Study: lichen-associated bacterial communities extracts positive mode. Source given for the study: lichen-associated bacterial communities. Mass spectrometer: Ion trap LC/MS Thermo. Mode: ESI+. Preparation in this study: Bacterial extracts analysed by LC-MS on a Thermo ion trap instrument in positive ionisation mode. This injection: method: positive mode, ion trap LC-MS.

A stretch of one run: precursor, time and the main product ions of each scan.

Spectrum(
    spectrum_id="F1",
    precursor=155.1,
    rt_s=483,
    peaks=[(70.0, 19), (82.0, 9), (98.3, 6), (99.0, 21), (126.2, 12), (127.0, 100), (137.1, 2)]
)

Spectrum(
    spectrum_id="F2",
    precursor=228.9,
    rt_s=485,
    peaks=[(110.8, 6), (128.9, 40), (140.9, 18), (146.1, 6), (146.8, 44), (170.0, 11), (182.9, 6), (192.9, 21), (210.2, 12), (210.9, 100)]
)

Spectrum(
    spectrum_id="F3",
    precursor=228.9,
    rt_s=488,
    peaks=[(71.1, 6), (128.8, 50), (140.9, 10), (146.8, 47), (157.0, 5), (169.9, 24), (187.8, 5), (192.9, 17), (200.2, 5), (210.8, 100)]
)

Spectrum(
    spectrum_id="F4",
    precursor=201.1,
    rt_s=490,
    peaks=[(101.0, 4), (110.1, 2), (110.9, 13), (128.7, 100), (146.7, 19), (164.5, 3), (182.1, 7), (182.9, 26)]
)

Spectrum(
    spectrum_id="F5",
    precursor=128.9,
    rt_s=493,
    peaks=[(44.2, 4), (85.7, 6), (96.1, 7), (98.9, 6), (100.0, 16), (100.9, 15), (110.1, 6), (110.9, 100), (114.0, 5), (128.8, 12)]
)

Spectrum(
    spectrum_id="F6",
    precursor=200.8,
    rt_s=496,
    peaks=[(100.9, 7), (110.9, 12), (128.0, 4), (128.8, 100), (146.7, 16), (154.0, 4), (172.1, 3), (182.2, 5), (182.9, 39), (200.8, 2)]
)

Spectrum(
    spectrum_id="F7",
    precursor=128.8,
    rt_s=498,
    peaks=[(57.0, 5), (72.4, 5), (82.8, 3), (83.9, 4), (100.0, 12), (100.9, 7), (109.5, 7), (110.8, 100), (125.0, 3), (128.9, 2)]
)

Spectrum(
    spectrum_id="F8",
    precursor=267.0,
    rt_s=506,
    peaks=[(202.4, 7), (203.0, 100), (215.4, 12), (218.3, 19), (219.5, 60), (220.4, 53), (239.6, 9), (241.8, 8), (243.3, 41), (248.8, 15)]
)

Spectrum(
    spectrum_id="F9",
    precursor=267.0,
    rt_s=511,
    peaks=[(202.9, 100), (208.8, 12), (213.2, 12), (217.4, 20), (218.4, 13), (219.6, 50), (220.5, 84), (243.3, 37), (248.7, 25), (249.5, 16)]
)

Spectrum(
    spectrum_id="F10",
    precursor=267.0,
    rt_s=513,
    peaks=[(202.9, 100), (215.2, 8), (217.1, 15), (219.1, 27), (219.9, 35), (220.6, 38), (243.5, 47), (247.5, 20), (248.9, 42), (249.9, 8)]
)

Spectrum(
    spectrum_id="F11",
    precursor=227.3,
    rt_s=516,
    peaks=[(86.1, 19), (100.1, 12), (112.9, 4), (179.0, 4), (181.1, 14), (181.9, 4), (186.2, 4), (199.0, 25), (209.0, 100), (210.0, 6)]
)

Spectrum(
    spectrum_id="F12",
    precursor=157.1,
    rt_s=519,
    peaks=[(57.9, 9), (71.9, 72), (82.9, 13), (84.0, 5), (99.9, 25), (100.9, 19), (111.9, 82), (127.2, 8), (128.8, 100), (139.7, 15)]
)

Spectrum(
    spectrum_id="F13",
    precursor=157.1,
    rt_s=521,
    peaks=[(71.3, 7), (72.0, 72), (99.8, 28), (100.8, 19), (110.8, 10), (111.8, 62), (124.8, 9), (128.2, 11), (129.0, 100), (140.0, 11)]
)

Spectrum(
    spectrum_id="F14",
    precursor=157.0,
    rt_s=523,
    peaks=[(58.0, 9), (71.8, 100), (82.9, 26), (100.0, 38), (100.8, 31), (110.9, 20), (111.8, 86), (128.8, 99), (139.0, 16), (139.7, 15)]
)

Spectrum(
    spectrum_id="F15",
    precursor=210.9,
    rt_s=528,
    peaks=[(67.9, 16), (69.9, 100), (85.9, 53), (98.3, 18), (127.0, 19), (150.7, 6), (155.2, 8), (167.7, 8), (182.9, 53), (193.1, 45)]
)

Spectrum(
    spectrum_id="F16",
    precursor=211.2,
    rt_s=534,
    peaks=[(70.0, 100), (86.0, 46), (86.9, 5), (128.8, 7), (140.6, 10), (165.0, 5), (167.1, 10), (183.0, 16), (192.9, 21), (194.1, 6)]
)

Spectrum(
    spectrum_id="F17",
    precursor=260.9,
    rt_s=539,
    peaks=[(120.0, 34), (163.1, 65), (174.7, 17), (180.9, 86), (198.9, 20), (212.9, 18), (215.1, 17), (218.9, 26), (232.9, 100), (242.9, 22)]
)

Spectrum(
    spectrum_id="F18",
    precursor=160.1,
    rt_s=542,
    peaks=[(88.8, 9), (108.0, 9), (114.0, 6), (118.1, 7), (128.7, 10), (130.9, 17), (132.2, 100), (133.2, 6), (142.7, 6), (160.1, 8)]
)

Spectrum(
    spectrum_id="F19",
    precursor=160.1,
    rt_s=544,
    peaks=[(78.9, 4), (96.7, 6), (114.8, 5), (117.0, 5), (131.1, 34), (132.1, 100), (133.2, 25), (142.9, 7), (144.1, 11)]
)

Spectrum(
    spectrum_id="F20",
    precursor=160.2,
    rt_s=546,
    peaks=[(88.9, 8), (115.1, 4), (116.7, 11), (128.8, 3), (132.0, 100), (132.9, 13), (142.0, 6), (142.8, 5), (160.0, 16)]
)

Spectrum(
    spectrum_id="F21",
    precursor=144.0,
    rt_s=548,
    peaks=[(43.8, 16), (54.6, 45), (67.9, 27), (94.9, 25), (97.5, 8), (113.3, 10), (119.6, 61), (125.9, 100), (126.7, 3), (134.0, 17)]
)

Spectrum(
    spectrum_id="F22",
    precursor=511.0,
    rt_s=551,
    peaks=[(267.1, 100), (306.0, 6), (440.2, 5), (447.1, 26), (463.0, 6), (475.2, 10), (480.3, 6), (484.2, 8), (502.1, 18), (503.8, 11)]
)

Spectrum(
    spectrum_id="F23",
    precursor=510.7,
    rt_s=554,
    peaks=[(302.4, 17), (318.1, 16), (403.7, 30), (446.5, 52), (447.2, 100), (475.2, 20), (483.1, 61), (486.5, 18), (493.3, 50), (510.5, 48)]
)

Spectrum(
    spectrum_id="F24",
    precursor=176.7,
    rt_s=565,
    peaks=[(98.9, 4), (120.8, 6), (135.1, 9), (148.1, 4), (149.0, 16), (159.0, 100), (162.3, 8), (164.1, 7), (166.7, 6), (176.8, 49)]
)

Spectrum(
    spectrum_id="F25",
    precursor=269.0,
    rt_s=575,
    peaks=[(204.9, 100), (216.6, 12), (218.1, 17), (219.6, 10), (220.7, 28), (221.9, 39), (222.7, 14), (242.5, 10), (245.2, 15), (245.8, 33)]
)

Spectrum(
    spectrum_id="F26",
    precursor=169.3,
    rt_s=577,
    peaks=[(67.4, 3), (70.0, 100), (98.0, 8), (124.0, 6), (125.0, 3), (141.0, 64), (142.1, 13), (151.0, 7), (152.0, 23), (153.2, 6)]
)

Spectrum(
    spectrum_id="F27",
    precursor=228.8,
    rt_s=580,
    peaks=[(128.9, 38), (140.9, 8), (146.3, 9), (146.9, 68), (172.4, 6), (187.7, 4), (193.0, 23), (210.2, 12), (210.9, 100), (228.9, 6)]
)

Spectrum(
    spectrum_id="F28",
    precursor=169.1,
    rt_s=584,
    peaks=[(69.9, 100), (96.0, 4), (97.8, 11), (112.8, 2), (125.0, 3), (141.0, 52), (152.1, 13)]
)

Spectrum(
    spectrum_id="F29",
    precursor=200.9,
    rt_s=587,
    peaks=[(59.9, 5), (100.8, 5), (110.9, 21), (128.8, 100), (146.7, 25), (153.0, 18), (154.8, 11), (165.0, 4), (173.0, 94), (182.9, 80)]
)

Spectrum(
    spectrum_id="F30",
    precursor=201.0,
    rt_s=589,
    peaks=[(85.8, 5), (110.8, 19), (128.1, 8), (128.8, 93), (146.8, 9), (153.0, 23), (155.0, 6), (173.0, 100), (182.9, 67), (200.7, 4)]
)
